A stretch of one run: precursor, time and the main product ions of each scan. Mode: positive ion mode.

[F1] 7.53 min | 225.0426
strong (>20%): 209.0287. medium (5-20%): 211.0079. weak (<5%): 125.9016; 192.9770; 209.0066.

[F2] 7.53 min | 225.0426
strong (>20%): 209.0214. medium (5-20%): 207.0576; 210.9515. weak (<5%): 207.9943.

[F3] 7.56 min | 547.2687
strong (>20%): 491.0867; 529.3115; 530.3265. weak (<5%): 318.2970; 319.8955; 487.0768; 489.1957; 503.4617; 511.4474; 528.5182; 537.8634.

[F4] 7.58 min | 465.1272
strong (>20%): 213.0208; 258.9991; 409.1223; 446.8260; 447.4572; 448.3206. medium (5-20%): 172.2249; 220.1327; 238.0600; 257.1302; 264.2752; 299.8974; 322.3566; 345.2779; 347.2108; 387.1812; 405.3372; 423.1057; 427.2913; 429.4373; 432.2872; 433.1795.

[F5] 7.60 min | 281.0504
strong (>20%): 149.0670; 193.1531; 207.1656; 245.2145; 263.3068; 264.9341; 267.1058. medium (5-20%): 106.9533; 125.1060; 133.0907; 139.1848; 150.9862; 206.1856. weak (<5%): 95.0756; 196.1342; 251.2130; 267.8690.

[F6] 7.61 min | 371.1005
strong (>20%): 266.9989; 285.0094; 355.0700. medium (5-20%): 132.0766; 149.0448; 281.0510. weak (<5%): 133.0864; 268.9792; 299.0610; 339.0377.

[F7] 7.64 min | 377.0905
strong (>20%): 279.0760; 320.9930. medium (5-20%): 215.1768; 222.9967. weak (<5%): 159.0885; 195.1905; 359.2643.

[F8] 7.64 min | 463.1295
strong (>20%): 163.1166; 179.0468; 257.0332; 281.1285; 311.1414; 337.1919; 367.2029; 431.1740. medium (5-20%): 95.8664; 161.0354; 163.0526; 164.1227; 193.0614; 229.0979; 255.0785; 266.9855; 375.1109; 385.2175; 407.1011; 414.8592; 432.3322; 446.9269.

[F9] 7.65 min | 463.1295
strong (>20%): 163.1066; 179.1082; 257.0831; 403.1944; 407.1972; 431.2828; 445.3175; 446.1561. medium (5-20%): 164.1766; 229.1516; 236.1170; 281.2258; 285.1478; 337.1938; 367.2208; 373.3309; 375.0859; 385.1398; 401.2661; 402.3271; 444.3358; 454.9357.

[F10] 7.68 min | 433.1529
strong (>20%): 279.1073; 321.0013; 335.1537; 377.0423. medium (5-20%): 215.1913; 223.0388; 244.9821; 271.2147. weak (<5%): 147.1179; 227.0468; 326.8123; 377.6957.

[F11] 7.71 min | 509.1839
strong (>20%): 209.1223; 210.1064; 335.1832; 453.1227. medium (5-20%): 162.1074; 163.0982; 191.0944; 192.0872; 271.1947; 279.0760; 321.1072; 327.2485; 397.0450; 479.2437. weak (<5%): 159.1006; 190.0655; 193.0865; 215.1802; 223.1164; 241.3016; 307.1631; 449.1779.

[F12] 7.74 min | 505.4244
strong (>20%): 447.3160. medium (5-20%): 487.4691; 488.2640; 489.0985. weak (<5%): 411.2699; 445.2419; 448.0108.

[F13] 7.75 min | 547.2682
strong (>20%): 487.0958; 503.3244; 529.3958; 530.3373. medium (5-20%): 133.1249; 177.0980; 319.9124; 397.2280; 404.2861; 461.5500; 462.2247; 462.9564; 465.0856; 470.2654; 489.1393; 490.2769; 491.2458; 511.3225; 515.3147; 528.4821; 536.2252; 538.6429.

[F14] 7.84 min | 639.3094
strong (>20%): 527.1860; 582.2455; 583.2483. medium (5-20%): 393.0861; 394.0894; 395.0912; 526.1836; 639.3113. weak (<5%): 337.0235; 338.0265; 339.0281; 470.1208; 471.1230; 525.1777.

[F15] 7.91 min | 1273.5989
strong (>20%): 525.1784; 581.2430; 637.3048. medium (5-20%): 393.0855. weak (<5%): 337.0253; 469.1024.

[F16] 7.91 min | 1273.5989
strong (>20%): 581.1935; 637.2503. medium (5-20%): 525.1270.

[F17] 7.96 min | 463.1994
strong (>20%): 193.0623; 257.0337; 463.2010. medium (5-20%): 161.0362; 163.0519; 177.0676; 179.0468; 211.0728. weak (<5%): 165.0675; 181.0622; 197.0573; 243.0183; 431.1747.

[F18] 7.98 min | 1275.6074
strong (>20%): 581.2538; 582.2355; 637.3098; 638.3217; 639.3224. medium (5-20%): 525.2020; 526.1755; 583.2467. weak (<5%): 469.0940; 527.2271.

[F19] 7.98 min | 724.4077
strong (>20%): 637.6894; 638.3537; 706.4849; 707.3656. medium (5-20%): 405.4765; 475.2673; 521.4288; 590.0692; 656.1396; 682.2997; 688.9426; 690.4756; 705.5972. weak (<5%): 291.3101; 372.4536; 639.2582; 681.3690.

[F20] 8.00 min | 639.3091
strong (>20%): 527.1855; 582.2452; 583.2480. medium (5-20%): 394.0891; 395.0912; 526.1833; 639.3109. weak (<5%): 337.0234; 338.0264; 339.0287; 393.0861; 470.1202; 471.1231; 525.1765.

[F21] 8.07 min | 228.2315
strong (>20%): 68.9147; 100.0854; 116.1242; 130.0445; 153.0146; 175.1461; 211.1964. medium (5-20%): 97.1215; 107.0676; 109.0956.

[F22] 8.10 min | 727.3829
strong (>20%): 369.1820; 613.2682; 669.3307; 670.3362. medium (5-20%): 313.1190; 557.2065; 614.2723; 659.2911; 727.3889. weak (<5%): 245.0953; 283.1101; 370.1842; 558.2075; 660.2914.

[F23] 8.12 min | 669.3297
strong (>20%): 613.3825. medium (5-20%): 557.2928.

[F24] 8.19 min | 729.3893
strong (>20%): 369.1816; 370.1847; 614.2716; 615.2755; 670.3347; 671.3387. medium (5-20%): 285.9619; 313.1180; 371.1870; 378.2859; 557.2031; 558.2135; 559.2130; 613.2632; 669.3268. weak (<5%): 91.9047; 229.2773; 262.8147; 280.0998; 294.6826; 402.8633; 615.0569.

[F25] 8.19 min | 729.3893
strong (>20%): 670.3070; 671.2973. medium (5-20%): 669.3411.

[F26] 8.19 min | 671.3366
strong (>20%): 181.0260; 313.1198; 314.1234; 369.1825; 370.1858; 371.1883; 558.2097; 559.2118; 614.2721; 615.2754; 671.3385. medium (5-20%): 182.0295; 245.0937; 246.0970; 283.1092; 284.1126; 315.1256; 557.2073; 613.2679. weak (<5%): 189.0312; 227.0467; 502.1482.

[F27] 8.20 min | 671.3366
strong (>20%): 613.7779; 614.3915; 615.1072. medium (5-20%): 369.2580; 370.2560; 558.2966. weak (<5%): 557.3860; 559.2514.

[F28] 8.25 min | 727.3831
strong (>20%): 369.1829; 613.2677; 669.3301. medium (5-20%): 557.2042. weak (<5%): 112.9522; 130.0080; 136.8506; 195.1378; 198.0082; 255.1488; 313.1219; 452.7481; 608.4899.

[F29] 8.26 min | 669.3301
strong (>20%): 313.1196; 369.1821; 557.2060; 613.2681; 669.3307. medium (5-20%): 181.0258; 245.0936; 283.1090. weak (<5%): 189.0309; 227.0470; 339.1716; 353.1875; 383.1980; 501.1431.

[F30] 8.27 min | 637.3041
strong (>20%): 525.1801; 581.2424. medium (5-20%): 337.0235; 393.0862; 637.3054. weak (<5%): 469.1178.

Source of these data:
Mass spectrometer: LTQ Velos ETD
Sample: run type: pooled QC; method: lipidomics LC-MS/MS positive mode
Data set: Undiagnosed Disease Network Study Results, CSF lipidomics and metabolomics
